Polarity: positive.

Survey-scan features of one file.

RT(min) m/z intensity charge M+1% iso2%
14.54 113.964 1.6e1 - - -
14.54 497.487 1.4e1 - - -
14.54 656.584 1.0e1 - - -
14.54 243.883 6.3e1 - - -
14.54 311.259 2.7e1 - - -
14.54 245.878 2.4e1 - - -
14.54 576.547 2.3e1 - - -
14.54 602.560 2.1e1 - - -
14.54 540.542 2.0e1 - - -
14.54 313.913 1.3e1 - - -
14.54 457.325 1.3e1 - - -
14.54 183.969 1.1e1 - - -
14.55 563.530 9.1e0 - - -
14.56 138.970 1.7e1 - - -
14.56 469.457 1.3e1 - - -
14.56 688.671 9.1e0 - - -
14.57 465.257 4.8e1 - - -
14.57 672.632 1.2e1 - - -
14.57 756.544 1.2e1 - - -
14.58 145.954 2.8e1 - - -
14.59 550.534 2.6e1 1 54 -
14.59 101.506 1.6e1 - - -
14.60 480.451 2.8e1 - - -
14.60 466.432 2.7e1 - - -
14.60 634.624 1.5e1 - - -
14.60 494.467 3.3e1 - - -
14.60 538.528 2.7e1 - - -
14.60 570.471 1.7e1 - - -
14.60 270.089 1.3e1 - - -
14.60 676.660 9.1e0 - - -
14.61 508.472 3.5e1 - - -
14.61 447.244 3.1e1 - - -
14.61 468.451 2.5e1 - - -
14.61 536.513 1.5e1 - - -
14.61 623.620 1.3e1 - - -
14.61 651.644 9.1e0 - - -
14.62 492.453 3.8e1 - - -
14.62 564.539 3.4e1 - - -
14.63 578.557 3.0e1 - - -
14.63 532.469 2.7e1 - - -
14.63 646.619 1.8e1 - - -
14.63 100.012 1.7e1 - - -
14.63 660.626 1.4e1 - - -
14.63 690.681 8.7e0 - - -
14.64 137.964 1.6e1 - - -
14.65 490.434 1.8e1 - - -
14.65 558.492 1.1e1 - - -
14.65 479.420 8.3e0 - - -
14.65 554.549 2.6e1 - - -
14.65 620.608 2.3e1 - - -
14.65 572.490 1.9e1 - - -
14.65 575.513 1.4e1 - - -
14.65 156.983 9.1e0 - - -
14.66 145.950 2.5e1 - - -
14.66 452.415 1.7e1 - - -
14.66 579.559 1.5e1 - - -
14.66 183.961 1.4e1 - - -
14.66 688.686 1.3e1 - - -
14.67 568.576 1.8e1 - - -
14.67 114.010 1.3e1 - - -
14.67 497.498 1.1e1 - - -
14.67 101.005 9.1e0 - - -
14.68 546.506 2.3e1 - - -
14.68 595.582 1.6e1 - - -
14.68 165.991 1.6e1 - - -
14.68 154.962 1.5e1 - - -
14.68 117.960 1.2e1 - - -
14.69 145.954 3.7e1 - - -
14.69 496.484 3.4e1 - - -
14.69 578.564 3.3e1 - - -
14.69 468.444 3.3e1 - - -
14.69 522.500 3.1e1 - - -
14.69 478.430 2.2e1 - - -
14.69 495.464 1.9e1 - - -
14.69 540.555 1.8e1 - - -
14.69 138.975 1.5e1 - - -
14.69 589.532 8.2e0 - - -
14.70 637.295 5.6e1 - - -
14.70 508.483 3.4e1 - - -
14.70 112.516 3.4e1 - - -
14.70 512.513 2.0e1 - - -
14.70 547.488 1.6e1 - - -
14.70 610.592 1.6e1 - - -
14.71 581.566 1.6e1 - - -
14.71 223.986 4.4e1 - - -
14.71 592.580 3.4e1 - - -
14.71 467.451 1.1e1 - - -
14.72 576.533 3.2e1 - - -
14.72 468.448 2.8e1 - - -
14.72 593.579 2.2e1 - - -
14.73 184.982 6.5e1 - - -
14.73 520.479 3.4e1 - - -
14.73 506.468 3.1e1 - - -
14.73 564.553 2.6e1 - - -
14.73 662.629 1.8e1 - - -
14.73 516.451 1.5e1 - - -
14.73 686.647 1.4e1 - - -
14.73 291.891 1.2e1 - - -
14.74 548.519 3.3e1 - - -
14.74 554.555 3.0e1 - - -
14.75 590.547 2.5e1 - - -
14.75 114.017 1.2e1 - - -
14.76 482.462 3.0e1 - - -
14.76 532.480 2.5e1 - - -
14.76 512.515 2.2e1 - - -
14.76 313.905 1.4e1 - - -
14.76 188.973 9.1e0 - - -
14.76 536.511 3.7e1 - - -
14.76 506.459 3.6e1 - - -
14.76 142.989 2.2e1 - - -
14.76 635.634 1.9e1 - - -
14.76 521.481 1.6e1 - - -
14.76 619.426 1.3e1 - - -
14.76 625.630 9.1e0 - - -
14.76 499.505 9.1e0 - - -
14.78 566.559 3.4e1 - - -
14.78 223.983 3.4e1 - - -
14.78 560.511 2.5e1 - - -
14.78 577.560 2.4e1 - - -
14.78 138.974 2.2e1 - - -
14.78 355.272 1.0e1 - - -
14.79 113.012 3.5e1 - - -
14.79 284.914 2.5e1 - - -
14.79 535.501 2.0e1 - - -
14.79 558.493 1.8e1 - - -
14.79 619.593 1.2e1 - - -
14.79 656.608 8.1e0 - - -
14.80 510.502 3.8e1 - - -
14.80 620.604 2.9e1 - - -
14.80 602.559 2.5e1 - - -
14.80 495.473 2.1e1 - - -
14.80 110.019 1.9e1 - - -
14.80 621.618 1.2e1 - - -
14.80 101.962 1.1e1 - - -
14.81 498.500 2.5e1 - - -
14.81 493.466 1.4e1 - - -
14.81 114.009 9.1e0 - - -
14.81 692.708 8.1e0 - - -
14.82 112.515 3.4e1 - - -
14.82 632.594 2.2e1 - - -
14.82 664.672 2.0e1 - - -
14.82 158.962 1.5e1 - - -
14.82 125.964 1.1e1 - - -
14.82 576.549 3.1e1 - - -
14.82 502.443 1.4e1 - - -
14.82 603.561 1.2e1 - - -
14.82 270.274 1.1e1 - - -
14.83 566.551 3.4e1 - - -
14.83 549.526 2.2e1 - - -
14.83 591.574 1.8e1 - - -
14.84 509.489 2.0e1 - - -
14.84 154.966 1.5e1 - - -
14.84 556.469 1.3e1 - - -
14.85 494.464 4.5e1 - - -
14.85 504.452 2.5e1 - - -
14.85 454.439 2.3e1 - - -
14.85 660.633 2.1e1 - - -
14.85 101.967 1.7e1 - - -
14.85 535.517 1.7e1 - - -
14.85 483.474 1.6e1 - - -
14.85 690.696 1.4e1 - - -
14.85 593.583 1.4e1 - - -
14.86 634.616 3.1e1 - - -
14.86 456.455 1.7e1 - - -
14.86 678.691 1.3e1 - - -
14.86 677.665 9.4e0 - - -
14.87 578.559 4.9e1 - - -
14.87 538.517 3.6e1 - - -
14.87 609.596 1.7e1 - - -
14.87 607.594 1.5e1 - - -
14.87 646.624 2.6e1 - - -
14.87 616.566 2.4e1 - - -
14.87 547.502 2.0e1 - - -
14.87 113.966 1.6e1 - - -
14.88 536.507 3.8e1 - - -
14.88 568.578 3.3e1 - - -
14.88 554.542 3.2e1 - - -
14.88 614.559 2.6e1 - - -
14.88 525.508 2.5e1 - - -
14.88 470.458 1.9e1 - - -
14.88 712.671 9.9e0 - - -
14.89 223.989 5.3e1 - - -
14.89 480.449 3.5e1 - - -
14.89 646.610 2.6e1 - - -
14.89 588.544 2.6e1 - - -
14.89 628.563 1.9e1 - - -
14.89 659.613 1.1e1 - - -
14.90 142.990 2.7e1 - - -
14.90 521.475 2.6e1 - - -
14.90 662.647 2.6e1 - - -
14.90 466.438 2.2e1 - - -
14.90 635.630 2.1e1 - - -
14.90 149.022 9.1e0 - - -
14.91 522.499 4.5e1 - - -
14.91 506.466 4.1e1 - - -
14.91 518.466 3.8e1 - - -
14.91 145.950 3.2e1 - - -
14.91 632.605 3.2e1 - - -
14.91 399.311 1.4e1 - - -
14.92 492.454 4.8e1 - - -
